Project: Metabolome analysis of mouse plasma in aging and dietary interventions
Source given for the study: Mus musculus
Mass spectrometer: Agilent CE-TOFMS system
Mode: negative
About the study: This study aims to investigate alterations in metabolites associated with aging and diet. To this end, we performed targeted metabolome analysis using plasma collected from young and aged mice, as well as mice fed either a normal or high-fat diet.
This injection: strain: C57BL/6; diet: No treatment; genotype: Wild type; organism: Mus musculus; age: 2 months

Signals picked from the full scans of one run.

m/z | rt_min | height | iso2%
91.005 | 0.12 | 7.0e3 | -
58.750 | 0.12 | 4.2e3 | -
92.382 | 0.14 | 2.4e3 | -
58.692 | 0.15 | 4.1e3 | -
60.090 | 0.16 | 1.0e4 | -
61.196 | 0.16 | 2.4e3 | -
118.231 | 0.16 | 2.0e3 | -
61.364 | 0.16 | 1.9e3 | -
60.728 | 0.19 | 3.1e3 | -
106.019 | 0.20 | 2.6e3 | -
121.209 | 0.20 | 2.2e3 | -
119.645 | 0.21 | 1.2e4 | -
121.254 | 0.21 | 2.3e3 | -
120.206 | 0.23 | 7.1e3 | -
61.109 | 0.23 | 2.9e3 | -
120.870 | 0.23 | 2.6e3 | -
92.544 | 0.23 | 1.6e3 | -
94.993 | 0.23 | 1.5e3 | -
58.840 | 0.24 | 4.1e3 | -
121.549 | 0.24 | 1.7e3 | -
61.228 | 0.25 | 2.3e3 | -
60.122 | 0.26 | 8.4e3 | -
60.167 | 0.26 | 6.9e3 | -
118.415 | 0.26 | 1.9e3 | -
119.772 | 0.27 | 9.6e3 | -
137.045 | 0.27 | 1.9e3 | -
61.647 | 0.27 | 1.5e3 | -
60.240 | 0.29 | 5.9e3 | -
58.943 | 0.29 | 4.6e3 | -
60.420 | 0.30 | 4.4e3 | -
58.786 | 0.30 | 4.3e3 | -
60.090 | 0.31 | 1.0e4 | -
144.992 | 0.31 | 2.8e3 | -
59.980 | 0.32 | 1.3e4 | -
118.655 | 0.32 | 1.8e3 | -
92.215 | 0.34 | 4.1e3 | -
60.511 | 0.34 | 4.0e3 | -
118.503 | 0.34 | 1.9e3 | -
61.597 | 0.35 | 1.7e3 | -
61.638 | 0.35 | 1.6e3 | -
60.258 | 0.37 | 5.7e3 | -
120.276 | 0.39 | 5.5e3 | -
121.305 | 0.39 | 2.0e3 | -
86.003 | 0.39 | 1.6e3 | -
96.975 | 0.39 | 1.5e3 | -
61.146 | 0.40 | 2.4e3 | -
60.946 | 0.41 | 2.5e3 | -
61.337 | 0.41 | 2.1e3 | -
60.167 | 0.42 | 6.9e3 | -
60.186 | 0.42 | 6.6e3 | -
120.244 | 0.42 | 5.7e3 | -
60.439 | 0.42 | 4.4e3 | -
120.512 | 0.42 | 3.8e3 | -
61.675 | 0.42 | 1.6e3 | -
60.683 | 0.43 | 3.1e3 | -
92.549 | 0.44 | 1.8e3 | -
59.825 | 0.45 | 9.2e3 | -
92.164 | 0.45 | 5.1e3 | -
120.212 | 0.46 | 6.4e3 | -
58.526 | 0.46 | 2.9e3 | -
60.511 | 0.47 | 3.9e3 | -
62.063 | 0.47 | 1.5e3 | -
144.997 | 0.49 | 2.9e3 | -
118.251 | 0.49 | 2.1e3 | -
61.515 | 0.49 | 1.8e3 | -
61.538 | 0.49 | 1.6e3 | -
60.090 | 0.50 | 1.0e4 | -
120.174 | 0.50 | 7.6e3 | -
58.968 | 0.51 | 4.6e3 | -
94.989 | 0.51 | 1.5e3 | -
121.139 | 0.52 | 2.9e3 | -
121.613 | 0.52 | 1.6e3 | -
118.263 | 0.55 | 2.0e3 | -
137.045 | 0.56 | 2.4e3 | -
118.655 | 0.56 | 2.0e3 | -
61.629 | 0.56 | 1.5e3 | -
60.737 | 0.57 | 3.0e3 | -
120.909 | 0.57 | 2.6e3 | -
59.632 | 0.59 | 1.4e4 | -
120.973 | 0.60 | 2.4e3 | -
59.951 | 0.61 | 7.2e3 | -
60.167 | 0.61 | 6.7e3 | -
60.511 | 0.61 | 4.0e3 | -
61.091 | 0.61 | 3.2e3 | -
121.203 | 0.61 | 2.3e3 | -
155.001 | 0.61 | 1.5e3 | -
118.814 | 0.62 | 1.6e3 | -
59.600 | 0.63 | 1.6e4 | -
91.035 | 0.63 | 2.2e3 | -
86.000 | 0.63 | 1.5e3 | -
152.065 | 0.64 | 3.2e3 | -
118.681 | 0.64 | 1.7e3 | -
61.748 | 0.64 | 1.5e3 | -
120.385 | 0.65 | 4.5e3 | -
118.858 | 0.65 | 1.6e3 | -
120.525 | 0.66 | 3.7e3 | -
59.984 | 0.67 | 1.5e4 | -
60.185 | 0.67 | 6.8e3 | -
92.215 | 0.67 | 4.7e3 | -
61.137 | 0.67 | 2.6e3 | -
